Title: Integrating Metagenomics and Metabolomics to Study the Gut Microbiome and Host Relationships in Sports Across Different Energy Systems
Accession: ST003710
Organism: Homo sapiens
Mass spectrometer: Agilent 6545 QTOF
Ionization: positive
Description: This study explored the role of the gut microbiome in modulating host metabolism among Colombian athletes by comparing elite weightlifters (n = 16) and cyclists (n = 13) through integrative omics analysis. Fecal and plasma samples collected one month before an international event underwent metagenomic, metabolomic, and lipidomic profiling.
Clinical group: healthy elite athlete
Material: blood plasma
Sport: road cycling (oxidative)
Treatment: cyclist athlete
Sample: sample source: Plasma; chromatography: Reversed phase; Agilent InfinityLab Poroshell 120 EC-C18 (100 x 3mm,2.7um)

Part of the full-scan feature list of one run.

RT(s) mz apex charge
1052 55.055 6.4e3 -
1052 107.086 6.3e3 -
1052 125.096 5.9e3 -
1052 153.128 5.9e3 -
1052 163.148 5.2e3 -
1052 599.464 4.8e3 -
1052 167.143 4.6e3 -
1052 71.086 4.4e3 -
1052 97.065 4.2e3 -
1052 191.180 4.1e3 -
1052 265.253 3.6e3 -
1052 137.133 3.5e3 -
1052 372.102 3.3e3 -
1052 223.206 3.1e3 -
1052 85.101 2.9e3 -
1052 453.337 2.5e3 -
1052 125.132 2.5e3 -
1052 686.441 2.4e3 -
1052 392.289 2.2e3 -
1052 373.099 1.8e3 -
1053 95.086 7.1e3 -
1053 431.353 6.7e3 -
1053 177.164 4.2e3 -
1053 81.070 3.6e3 -
1053 1054.298 3.6e3 -
1053 441.299 2.9e3 -
1053 699.597 2.9e3 -
1053 304.333 2.3e3 -
1053 927.670 1.9e3 -
1054 741.645 5.3e3 -
1054 398.343 3.5e3 -
1055 754.562 3.9e3 -
1055 721.584 2.3e3 -
1055 431.390 1.7e3 -
1056 816.639 2.8e3 -
1056 890.808 2.3e3 -
1056 974.481 2.3e3 -
1057 948.468 6.8e3 -
1057 284.332 6.5e3 -
1057 682.636 3.3e3 -
1057 898.462 2.8e3 -
1057 753.574 2.5e3 -
1057 922.468 2.4e3 -
1057 675.543 2.3e3 -
1057 800.529 2.1e3 -
1057 884.668 2.0e3 -
1057 930.492 2.0e3 -
1057 831.632 1.8e3 -
1057 135.044 1.8e3 -
1058 347.178 6.1e3 -
1058 752.522 3.6e3 -
1058 504.361 3.2e3 -
1058 102.092 2.2e3 -
1058 194.118 2.0e3 -
1059 933.510 2.8e3 -
1059 776.612 2.6e3 -
1059 924.483 2.2e3 -
1059 734.605 2.1e3 -
1059 719.580 2.1e3 -
1059 738.547 1.7e3 -
1059 710.542 1.7e3 -
1059 854.655 1.5e3 -
1060 798.631 6.7e3 -
1060 753.583 3.2e3 -
1060 776.582 2.9e3 -
1060 779.575 2.6e3 -
1060 717.562 2.3e3 -
1060 848.651 2.2e3 -
1060 822.681 2.0e3 -
1060 683.639 1.8e3 -
1061 725.555 7.1e3 -
1061 745.560 6.1e3 -
1061 720.552 3.4e3 -
1061 733.612 2.3e3 -
1061 874.555 2.3e3 -
1061 801.675 2.2e3 -
1061 848.591 1.6e3 -
1062 597.509 3.1e3 -
1062 703.508 3.1e3 -
1062 828.610 2.2e3 -
1062 840.588 2.0e3 -
1062 627.537 2.0e3 -
1062 795.730 1.9e3 -
1063 800.611 3.5e3 -
1063 748.577 3.0e3 -
1063 429.089 2.9e3 -
1063 297.083 2.8e3 -
1063 865.527 2.8e3 -
1063 185.078 2.7e3 -
1063 723.540 2.5e3 -
1063 402.359 2.0e3 -
1063 928.478 1.8e3 -
1064 904.478 8.5e3 1
1064 848.548 5.8e3 1
1064 831.571 5.0e3 -
1064 147.066 4.9e3 -
1064 223.064 4.2e3 -
1064 972.467 2.6e3 1
1064 719.538 2.1e3 -
1064 818.513 1.8e3 -
1065 754.575 4.5e3 1
1065 681.493 4.1e3 -
1065 778.578 4.0e3 -
1065 814.574 3.9e3 1
1065 184.100 2.5e3 -
1065 740.560 2.5e3 -
1065 596.498 2.2e3 -
1065 207.033 2.1e3 -
1065 826.595 1.9e3 -
1066 822.631 7.2e3 -
1066 790.619 7.1e3 -
1066 341.018 6.2e3 1
1066 391.285 5.4e3 -
1066 121.028 5.2e3 -
1066 821.622 4.6e3 -
1066 834.653 4.4e3 -
1066 62.929 3.9e3 -
1066 773.657 3.1e3 -
1066 824.606 3.0e3 -
1066 755.606 2.8e3 -
1066 177.113 2.5e3 -
1066 856.716 2.4e3 -
1066 846.538 2.4e3 -
1066 578.487 2.4e3 -
1066 557.095 2.3e3 -
1066 762.695 2.1e3 -
1066 753.520 1.9e3 -
1066 816.590 7.5e3 1
1066 775.602 4.5e3 -
1066 149.059 4.0e3 -
1066 221.085 3.8e3 -
1066 816.626 3.1e3 -
1066 326.966 2.8e3 -
1066 826.558 2.8e3 -
1066 757.674 2.1e3 -
1066 743.656 2.0e3 -
1067 820.582 4.9e3 1
1067 920.462 3.3e3 -
1067 872.541 3.2e3 1
1067 818.662 2.8e3 -
1067 720.560 2.6e3 -
1067 805.667 2.5e3 -
1067 836.671 2.5e3 -
1067 299.062 2.4e3 -
1067 725.597 2.3e3 -
1067 858.594 2.0e3 -
1068 799.668 4.4e3 1
1068 720.591 3.3e3 -
1068 791.629 3.0e3 -
1068 824.647 3.0e3 -
1068 706.588 2.4e3 -
1068 772.696 2.2e3 -
1068 857.583 2.2e3 -
1068 876.569 2.1e3 -
1068 745.660 2.0e3 -
1068 847.542 1.9e3 -
1069 820.618 8.4e3 -
1069 754.539 4.7e3 1
1069 825.559 4.6e3 -
1069 659.481 3.7e3 2
1069 89.060 3.5e3 -
1069 774.656 2.7e3 -
1069 748.612 2.7e3 -
1069 840.636 2.6e3 -
1069 756.676 2.6e3 -
1070 312.327 5.8e3 -
1070 799.540 5.6e3 -
1070 253.253 3.7e3 -
1070 799.568 3.0e3 -
1070 835.660 2.8e3 -
1070 796.733 2.3e3 -
1070 793.052 1.8e3 -
1070 801.688 1.8e3 -
1071 281.248 7.7e3 -
1071 263.238 2.9e3 -
1071 299.259 2.3e3 -
1071 825.618 2.1e3 -
1071 921.460 2.0e3 -
1071 728.520 1.9e3 -
1072 799.030 2.9e3 -
1072 751.615 2.9e3 1
1072 801.544 2.3e3 -
1072 928.484 2.2e3 -
1072 699.544 1.9e3 -
1072 850.668 1.9e3 -
1073 637.469 7.8e3 2
1073 702.214 6.3e3 1
1073 118.967 4.5e3 -
1073 878.492 2.0e3 -
1073 419.316 1.9e3 -
1074 888.517 4.8e3 1
1074 800.033 4.0e3 2
1074 769.674 3.5e3 -
1074 813.041 2.6e3 1
1074 746.661 2.5e3 -
1074 930.489 2.0e3 -
1074 960.421 1.8e3 -
1074 629.379 1.7e3 -
1075 706.539 7.2e3 1
1075 84.946 6.5e3 -
